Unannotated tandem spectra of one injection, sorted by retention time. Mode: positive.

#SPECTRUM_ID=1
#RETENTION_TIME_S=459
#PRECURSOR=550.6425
109.103=90
222.122=81
233.142=84
263.191=102
268.179=93
296.344=57
298.347=1000
299.353=168
312.197=66
313.182=617
330.164=66
343.157=108
346.139=90
355.330=84
509.365=66
547.667=42
548.897=72

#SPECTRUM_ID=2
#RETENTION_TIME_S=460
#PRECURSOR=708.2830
265.104=53
276.917=39
279.126=60
287.015=35
299.023=51
315.059=51
317.028=103
333.047=91
335.031=63
369.074=68
383.085=73
399.105=68
400.099=43
415.114=51
417.115=77
419.119=40
421.091=44
433.115=127
434.124=35
461.067=56
570.251=55
595.146=64
597.152=43
614.187=65
651.206=163
653.197=61
667.239=1000
667.758=35
668.238=268
668.771=63
669.236=605
670.242=65
671.233=48
672.222=45
685.236=68
686.242=49

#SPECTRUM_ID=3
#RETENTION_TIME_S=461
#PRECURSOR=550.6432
211.100=165
245.136=111
286.189=57
288.214=103
296.321=111
298.348=1000
300.351=77
313.184=80
384.126=92
495.534=80
501.312=96
501.897=88
509.379=77
547.423=126
547.777=103
548.498=103

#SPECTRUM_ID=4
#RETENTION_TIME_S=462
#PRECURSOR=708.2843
231.131=36
255.105=41
279.107=31
299.032=112
315.012=32
317.049=59
333.056=64
334.020=29
335.040=38
343.033=42
383.088=84
400.066=32
401.087=37
405.002=40
413.085=55
415.096=42
433.118=174
434.139=38
461.053=34
498.092=36
555.071=37
567.301=29
582.461=29
595.130=54
635.182=97
651.205=201
652.209=56
653.198=87
667.238=1000
667.750=37
668.245=403
669.236=544
670.235=141
671.230=40
685.248=61
687.260=46

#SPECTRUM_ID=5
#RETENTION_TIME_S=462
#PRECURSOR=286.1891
105.040=115
132.032=91
146.063=322
147.055=168
174.063=125
175.066=1000
176.074=168
186.057=692
188.070=442
189.103=197
196.891=202
201.072=139
284.332=216

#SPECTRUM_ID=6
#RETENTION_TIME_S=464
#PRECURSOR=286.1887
132.040=192
146.060=346
147.063=170
148.108=165
159.067=112
172.076=112
174.063=128
175.064=1000
176.062=330
180.076=176
186.057=479
187.054=176
188.071=511
192.065=112
199.097=133
200.084=154
222.930=208
284.214=106
284.332=122

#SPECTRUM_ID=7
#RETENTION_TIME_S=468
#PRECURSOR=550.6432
287.189=292
298.344=1000
299.062=183
299.354=817
507.370=208
509.425=208
548.311=217

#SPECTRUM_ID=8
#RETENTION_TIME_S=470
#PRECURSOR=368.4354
284.289=862
285.311=828
366.373=1000

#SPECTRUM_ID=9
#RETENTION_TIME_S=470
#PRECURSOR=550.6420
114.092=259
139.112=352
296.344=426
297.332=185
298.344=1000
299.352=444
341.117=398
548.708=250

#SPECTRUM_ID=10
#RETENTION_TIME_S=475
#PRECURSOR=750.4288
251.092=88
300.232=92
317.050=88
331.145=117
333.056=125
505.191=79
529.443=83
642.970=79
653.331=67
693.358=221
694.350=112
695.358=75
707.285=54
709.387=1000
710.388=633
711.382=475
712.383=250

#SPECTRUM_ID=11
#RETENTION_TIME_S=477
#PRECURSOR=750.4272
251.092=53
254.060=61
276.161=92
277.147=64
316.233=64
317.065=42
487.170=59
519.256=73
617.529=53
653.310=81
655.313=95
693.338=70
694.362=47
695.361=87
709.383=1000
710.384=369
711.389=411
712.381=349

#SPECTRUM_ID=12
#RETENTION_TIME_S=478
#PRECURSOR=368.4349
183.196=64
284.296=69
368.430=1000

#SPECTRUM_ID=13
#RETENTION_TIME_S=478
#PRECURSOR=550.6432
104.070=238
284.312=248
296.324=297
298.350=1000
495.496=337
510.390=198
548.830=406

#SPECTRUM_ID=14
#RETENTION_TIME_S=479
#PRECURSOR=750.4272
162.133=42
163.100=54
164.152=44
166.093=38
249.166=58
253.090=34
269.099=48
615.503=48
618.490=46
631.402=38
693.343=152
694.389=50
695.326=42
709.384=1000
710.398=297
711.390=359
712.394=130

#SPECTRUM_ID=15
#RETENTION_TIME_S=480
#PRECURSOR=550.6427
184.094=477
197.116=600
296.323=569
298.347=1000
299.348=292
308.057=385

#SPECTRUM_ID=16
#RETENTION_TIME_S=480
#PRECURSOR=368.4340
190.981=39
220.151=40
285.291=42
302.067=32
324.331=49
368.429=1000

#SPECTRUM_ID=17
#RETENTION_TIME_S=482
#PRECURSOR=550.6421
211.221=50
298.353=139
356.078=34
359.369=61
550.637=1000

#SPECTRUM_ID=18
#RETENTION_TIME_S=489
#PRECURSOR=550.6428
268.857=147
288.204=213
298.351=1000
299.348=307
345.309=140
470.214=160
532.466=173

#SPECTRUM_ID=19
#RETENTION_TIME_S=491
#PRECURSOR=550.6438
125.930=269
217.134=160
233.103=160
298.351=1000
299.364=252
329.331=176
454.045=185
471.375=210
511.381=160

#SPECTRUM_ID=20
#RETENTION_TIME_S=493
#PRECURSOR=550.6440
71.085=188
270.300=181
296.331=146
298.353=1000
299.345=167
344.148=167
548.630=146

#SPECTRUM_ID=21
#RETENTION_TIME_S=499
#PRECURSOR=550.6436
298.353=1000
368.389=333
484.418=321
497.254=282

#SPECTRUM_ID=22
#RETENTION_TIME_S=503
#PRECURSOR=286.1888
146.060=131
158.067=163
175.066=771
176.070=137
186.059=1000
187.054=222
200.070=189
201.072=157
284.308=229

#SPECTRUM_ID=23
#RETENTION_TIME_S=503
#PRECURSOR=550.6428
298.339=1000
490.045=638
547.499=426

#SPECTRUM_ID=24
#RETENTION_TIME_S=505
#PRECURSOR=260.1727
104.050=78
119.074=82
132.040=112
144.041=88
146.062=245
159.071=71
161.038=75
172.076=85
174.063=65
175.063=1000
176.073=85
186.065=68
187.051=95
191.085=92
230.105=71
242.152=75
258.158=112
258.305=92

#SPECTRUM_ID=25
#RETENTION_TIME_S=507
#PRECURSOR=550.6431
242.926=74
244.129=104
245.226=107
298.349=1000
299.335=70
407.160=70
503.417=59
505.459=126
509.371=178
511.401=130
548.349=115
548.513=82

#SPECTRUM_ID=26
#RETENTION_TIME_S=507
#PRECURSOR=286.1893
80.955=87
130.070=93
144.041=97
146.057=190
159.070=66
162.050=93
171.074=73
172.076=73
174.058=183
175.062=952
176.070=194
183.070=83
185.093=76
186.053=1000
187.054=197
188.075=391
189.078=138
199.104=138
200.070=100
202.085=97
230.182=100
238.112=87
270.175=111
284.314=121

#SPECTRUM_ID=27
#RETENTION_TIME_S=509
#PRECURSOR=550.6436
85.101=157
123.128=108
163.148=94
250.182=85
284.257=126
286.166=103
298.345=1000
301.346=175
337.419=94
353.135=184
450.305=152
507.346=99
509.452=94
548.349=161

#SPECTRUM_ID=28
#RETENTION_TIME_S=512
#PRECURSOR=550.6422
164.135=250
186.097=208
199.125=354
234.985=219
296.322=312
298.341=1000
337.069=344
403.364=239
509.385=375
545.414=198
547.464=344

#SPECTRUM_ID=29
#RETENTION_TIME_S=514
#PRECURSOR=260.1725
130.067=137
146.061=58
159.079=70
174.053=82
174.892=40
175.066=1000
184.077=67
186.053=64
188.079=143
203.103=109
258.145=67

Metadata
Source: Pseudomonas aeruginosa
Acquired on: microTOF LC
Extract: ethyl acetate/methanol
Genotype: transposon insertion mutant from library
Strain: PA14
Project: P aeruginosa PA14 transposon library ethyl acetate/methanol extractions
